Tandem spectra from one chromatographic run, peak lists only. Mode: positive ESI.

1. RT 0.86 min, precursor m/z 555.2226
121.959 ... 16
140.002 ... 15
234.031 ... 16
242.938 ... 17
250.967 ... 28
251.147 ... 16
251.968 ... 17
265.765 ... 23
315.011 ... 17
345.001 ... 15
345.038 ... 19
347.014 ... 18
359.064 ... 100
360.068 ... 56
360.115 ... 16
361.058 ... 37
363.019 ... 15
385.078 ... 18
401.107 ... 29
402.117 ... 19
463.486 ... 21
522.155 ... 18

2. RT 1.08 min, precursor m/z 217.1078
85.048 ... 11
112.953 ... 10
127.115 ... 11
131.973 ... 4
135.946 ... 8
136.088 ... 10
138.980 ... 9
140.961 ... 12
141.091 ... 8
174.982 ... 10
175.042 ... 12
176.950 ... 12
176.987 ... 9
177.162 ... 8
183.020 ... 9
185.990 ... 9
199.167 ... 9
210.958 ... 12
213.002 ... 12
215.050 ... 6
217.107 ... 100

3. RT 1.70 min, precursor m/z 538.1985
153.035 ... 18
250.969 ... 17
267.000 ... 13
268.980 ... 30
269.991 ... 13
276.762 ... 15
281.958 ... 15
283.021 ... 15
283.272 ... 19
294.932 ... 17
298.120 ... 13
328.379 ... 17
334.665 ... 15
337.166 ... 15
359.065 ... 100
360.070 ... 23
361.064 ... 26
385.089 ... 15
395.253 ... 15
489.508 ... 16
498.482 ... 17
507.488 ... 14

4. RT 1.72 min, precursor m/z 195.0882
91.057 ... 41
100.013 ... 43
109.961 ... 35
113.126 ... 42
128.988 ... 39
133.091 ... 39
149.065 ... 38
151.098 ... 33
153.039 ... 100
153.893 ... 36
154.955 ... 44
155.045 ... 36
164.997 ... 39
171.049 ... 72
172.049 ... 34
173.053 ... 32
174.985 ... 32
178.159 ... 40
179.004 ... 38
189.806 ... 32
192.982 ... 34
193.085 ... 34

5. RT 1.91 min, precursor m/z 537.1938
163.061 ... 17
211.113 ... 12
229.074 ... 14
247.107 ... 16
250.961 ... 14
253.004 ... 15
269.093 ... 12
285.007 ... 13
338.105 ... 12
343.034 ... 39
344.025 ... 24
359.065 ... 100
360.064 ... 30
361.041 ... 27
361.069 ... 12
362.075 ... 14
363.042 ... 12
370.109 ... 13
374.858 ... 13
401.117 ... 14
469.315 ... 15
495.321 ... 12

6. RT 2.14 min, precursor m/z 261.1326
121.104 ... 9
133.166 ... 9
140.115 ... 7
157.067 ... 7
158.992 ... 7
169.164 ... 7
176.971 ... 9
177.014 ... 6
178.013 ... 6
196.931 ... 7
205.975 ... 8
219.059 ... 9
223.099 ... 9
224.923 ... 10
230.962 ... 10
231.243 ... 6
241.110 ... 7
245.048 ... 6
250.096 ... 9
257.794 ... 7
259.121 ... 7
261.134 ... 100

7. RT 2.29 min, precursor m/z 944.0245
265.260 ... 82
444.032 ... 66
482.174 ... 79
497.248 ... 60
508.510 ... 75
534.085 ... 68
557.780 ... 84
569.120 ... 60
623.892 ... 74
627.728 ... 64
650.607 ... 91
658.193 ... 55
662.522 ... 61
664.274 ... 66
697.797 ... 100
699.475 ... 56
714.047 ... 55
805.429 ... 57
806.807 ... 64
893.883 ... 58
903.363 ... 71
907.684 ... 57

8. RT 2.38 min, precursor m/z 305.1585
115.011 ... 6
168.084 ... 4
172.907 ... 5
179.891 ... 5
205.000 ... 4
211.070 ... 5
219.860 ... 4
229.074 ... 5
237.044 ... 4
243.050 ... 4
248.018 ... 4
253.321 ... 6
258.075 ... 5
272.027 ... 4
277.063 ... 4
285.124 ... 4
286.276 ... 6
286.942 ... 4
299.296 ... 4
303.109 ... 4
303.197 ... 4
305.158 ... 100

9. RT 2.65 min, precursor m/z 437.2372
100.994 ... 19
188.084 ... 16
195.071 ... 13
267.116 ... 17
280.923 ... 16
317.017 ... 15
321.212 ... 16
322.212 ... 14
339.225 ... 13
340.245 ... 16
342.258 ... 13
371.170 ... 18
378.069 ... 13
378.191 ... 14
385.284 ... 14
393.061 ... 15
411.858 ... 13
419.139 ... 17
420.223 ... 16
420.280 ... 13
435.067 ... 16
437.242 ... 100

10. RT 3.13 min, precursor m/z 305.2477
90.871 ... 100
113.063 ... 78
115.083 ... 86
143.883 ... 71
172.045 ... 59
211.993 ... 70
220.005 ... 91
220.873 ... 68
229.005 ... 84
229.260 ... 70
242.130 ... 63
245.076 ... 66
253.058 ... 74
263.074 ... 62
269.080 ... 66
281.053 ... 63
285.250 ... 89
287.094 ... 83
288.073 ... 88
297.074 ... 91
303.065 ... 71
303.124 ... 61

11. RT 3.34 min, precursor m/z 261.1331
85.920 ... 19
152.055 ... 9
158.907 ... 11
170.026 ... 11
183.936 ... 11
199.128 ... 11
202.136 ... 13
206.990 ... 14
209.084 ... 13
213.083 ... 8
217.076 ... 11
218.868 ... 11
219.934 ... 5
225.046 ... 9
228.154 ... 15
241.116 ... 8
259.019 ... 8
259.122 ... 12
259.211 ... 9
261.131 ... 100

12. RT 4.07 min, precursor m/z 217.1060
80.911 ... 10
115.119 ... 12
126.976 ... 12
134.971 ... 11
153.964 ... 11
158.957 ... 13
165.022 ... 12
172.202 ... 17
178.959 ... 15
179.068 ... 11
179.108 ... 15
193.109 ... 11
198.026 ... 15
198.145 ... 12
199.131 ... 5
203.916 ... 10
209.038 ... 16
215.097 ... 11
215.196 ... 14
217.106 ... 100

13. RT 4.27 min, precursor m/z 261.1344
105.008 ... 83
106.890 ... 83
113.092 ... 90
148.047 ... 79
161.136 ... 89
173.048 ... 68
183.101 ... 60
189.075 ... 67
199.069 ... 71
199.142 ... 100
208.176 ... 79
210.025 ... 94
215.961 ... 75
217.079 ... 63
220.235 ... 94
221.980 ... 51
224.074 ... 76
227.034 ... 46
238.056 ... 79
243.227 ... 86
259.051 ... 98
259.117 ... 62

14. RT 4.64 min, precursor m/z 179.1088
76.890 ... 8
116.975 ... 9
117.044 ... 9
123.025 ... 9
129.067 ... 9
135.041 ... 9
137.031 ... 8
137.922 ... 9
139.966 ... 10
139.990 ... 8
140.951 ... 10
141.964 ... 12
142.981 ... 12
143.962 ... 8
144.000 ... 19
149.024 ... 18
149.061 ... 9
149.090 ... 10
157.976 ... 9
165.053 ... 8
166.117 ... 9
179.110 ... 100

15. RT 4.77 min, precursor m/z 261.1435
109.103 ... 72
114.142 ... 90
133.173 ... 100
140.044 ... 89
149.019 ... 96
157.002 ... 86
163.902 ... 80
181.000 ... 87
196.981 ... 73
202.134 ... 76
215.056 ... 73
220.046 ... 68
223.090 ... 92
225.195 ... 96
227.061 ... 66
229.152 ... 75
234.957 ... 73
241.168 ... 69
243.230 ... 69
252.084 ... 79
259.169 ... 80
259.198 ... 86

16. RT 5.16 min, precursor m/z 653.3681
122.089 ... 15
175.137 ... 16
188.106 ... 19
191.044 ... 16
241.240 ... 16
245.147 ... 14
250.969 ... 20
256.124 ... 14
268.977 ... 20
368.882 ... 17
394.470 ... 17
437.074 ... 17
437.197 ... 100
437.255 ... 16
438.199 ... 17
439.207 ... 16
460.152 ... 17
470.031 ... 15
518.548 ... 16
533.266 ... 17
554.627 ... 19
604.465 ... 14

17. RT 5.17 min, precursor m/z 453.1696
213.144 ... 5
215.062 ... 5
217.088 ... 7
233.031 ... 6
233.131 ... 5
239.168 ... 6
286.286 ... 5
291.281 ... 6
315.175 ... 6
321.208 ... 7
328.141 ... 6
332.177 ... 5
337.148 ... 5
339.226 ... 10
341.238 ... 6
383.144 ... 5
390.211 ... 6
401.143 ... 5
419.770 ... 5
421.198 ... 7
450.290 ... 5
453.171 ... 100

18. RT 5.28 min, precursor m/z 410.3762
133.088 ... 15
159.067 ... 15
221.154 ... 14
251.002 ... 14
271.152 ... 23
273.075 ... 15
276.057 ... 15
282.990 ... 14
292.086 ... 14
321.213 ... 32
322.217 ... 15
339.224 ... 47
341.224 ... 15
357.236 ... 17
369.253 ... 14
371.170 ... 15
372.405 ... 14
377.314 ... 26
386.140 ... 15
393.349 ... 18
408.124 ... 14
410.376 ... 100

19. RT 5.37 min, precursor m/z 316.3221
94.929 ... 4
96.095 ... 5
154.888 ... 5
163.043 ... 4
183.176 ... 6
217.085 ... 4
217.199 ... 4
226.085 ... 4
227.922 ... 6
245.048 ... 4
247.085 ... 5
252.776 ... 5
254.915 ... 5
256.073 ... 5
263.242 ... 5
288.156 ... 5
296.902 ... 4
297.259 ... 4
309.053 ... 5
310.671 ... 5
314.313 ... 8
316.324 ... 100

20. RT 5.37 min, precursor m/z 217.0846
97.968 ... 65
110.057 ... 79
115.081 ... 100
130.965 ... 81
133.930 ... 65
138.952 ... 76
142.042 ... 86
148.949 ... 71
158.937 ... 81
177.011 ... 82
178.996 ... 69
181.019 ... 83
181.128 ... 47
194.968 ... 58
207.041 ... 76
215.089 ... 68
215.260 ... 39

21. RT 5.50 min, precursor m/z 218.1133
76.041 ... 25
97.998 ... 36
100.942 ... 35
101.953 ... 27
130.972 ... 28
131.902 ... 31
133.936 ... 27
136.950 ... 33
137.001 ... 36
160.115 ... 34
162.104 ... 30
174.953 ... 25
174.974 ... 20
175.991 ... 21
181.036 ... 35
196.050 ... 29
201.975 ... 30
203.088 ... 45
213.080 ... 30
215.996 ... 31
216.090 ... 26
218.115 ... 100

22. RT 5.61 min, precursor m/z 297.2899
111.121 ... 17
119.090 ... 17
134.976 ... 13
183.138 ... 14
195.112 ... 15
230.089 ... 15
231.912 ... 13
239.163 ... 20
239.238 ... 21
240.246 ... 14
240.878 ... 14
251.046 ... 14
257.248 ... 43
257.954 ... 13
258.250 ... 16
265.026 ... 13
267.018 ... 14
279.235 ... 20
295.151 ... 14
295.202 ... 13
295.228 ... 33
297.289 ... 100

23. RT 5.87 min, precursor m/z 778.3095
247.094 ... 18
345.012 ... 23
405.011 ... 33
406.019 ... 33
407.014 ... 20
421.044 ... 90
422.044 ... 40
423.040 ... 25
439.052 ... 23
444.275 ... 19
463.093 ... 100
464.096 ... 31
465.091 ... 22
466.087 ... 21
515.087 ... 64
516.093 ... 25
517.085 ... 20
599.192 ... 27
617.197 ... 20
641.221 ... 32
659.239 ... 19
775.423 ... 19

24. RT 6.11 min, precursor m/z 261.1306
141.169 ... 6
164.889 ... 10
195.087 ... 9
200.982 ... 5
201.840 ... 8
203.207 ... 8
219.180 ... 8
221.003 ... 7
226.157 ... 7
227.097 ... 9
228.782 ... 5
229.050 ... 7
239.993 ... 7
241.107 ... 7
244.180 ... 9
245.073 ... 6
259.096 ... 7
259.121 ... 16
261.132 ... 100

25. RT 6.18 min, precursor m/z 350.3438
126.128 ... 8
130.022 ... 8
156.141 ... 7
157.020 ... 7
189.067 ... 9
193.125 ... 8
221.178 ... 7
221.918 ... 8
248.177 ... 7
252.037 ... 6
265.149 ... 8
267.857 ... 7
289.031 ... 8
289.238 ... 11
291.142 ... 7
304.309 ... 8
317.297 ... 9
332.747 ... 8
333.284 ... 9
348.263 ... 7
348.343 ... 9
350.342 ... 100

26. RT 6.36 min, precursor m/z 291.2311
112.921 ... 21
141.018 ... 25
146.065 ... 21
146.873 ... 25
155.037 ... 44
185.970 ... 24
205.946 ... 33
219.150 ... 25
219.178 ... 100
224.238 ... 22
229.990 ... 25
238.111 ... 27
247.082 ... 22
250.977 ... 20
252.046 ... 27
256.184 ... 21
268.037 ... 25
270.072 ... 23
272.034 ... 21
275.251 ... 31
289.130 ... 26
291.231 ... 84

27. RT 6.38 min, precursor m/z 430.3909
121.067 ... 6
131.088 ... 6
149.138 ... 6
169.040 ... 6
204.155 ... 6
213.161 ... 6
217.117 ... 5
223.033 ... 6
227.196 ... 6
249.046 ... 7
251.131 ... 6
301.140 ... 7
311.297 ... 29
324.325 ... 5
336.885 ... 5
362.235 ... 7
369.168 ... 5
388.124 ... 5
388.292 ... 6
428.181 ... 6
428.254 ... 7
430.389 ... 100

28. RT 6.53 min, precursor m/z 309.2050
107.089 ... 13
123.081 ... 12
153.976 ... 14
168.861 ... 12
183.101 ... 11
184.882 ... 12
209.092 ... 13
219.177 ... 13
221.154 ... 40
227.064 ... 11
245.035 ... 12
247.043 ... 12
275.274 ... 15
287.084 ... 12
289.096 ... 15
289.160 ... 14
293.229 ... 11
297.084 ... 13
298.089 ... 13
300.294 ... 11
307.216 ... 17
309.205 ... 100

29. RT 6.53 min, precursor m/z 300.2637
119.960 ... 53
135.179 ... 60
176.995 ... 64
177.048 ... 70
194.119 ... 57
195.098 ... 57
206.203 ... 54
219.026 ... 69
221.231 ... 74
223.761 ... 65
230.950 ... 66
233.946 ... 71
245.238 ... 66
258.027 ... 51
258.053 ... 51
266.261 ... 61
275.248 ... 52
281.250 ... 91
282.907 ... 52
283.258 ... 58
285.237 ... 57
298.295 ... 100

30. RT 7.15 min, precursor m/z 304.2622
135.117 ... 28
143.125 ... 30
178.982 ... 28
207.052 ... 44
212.042 ... 27
218.935 ... 29
220.167 ... 41
224.852 ... 32
230.074 ... 31
235.042 ... 31
244.142 ... 29
252.204 ... 33
256.866 ... 28
259.143 ... 40
262.181 ... 29
263.200 ... 28
269.047 ... 26
277.245 ... 27
289.177 ... 34
290.260 ... 35
302.147 ... 52
304.264 ... 100

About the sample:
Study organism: Homo sapiens
Instrument: maXis
Study: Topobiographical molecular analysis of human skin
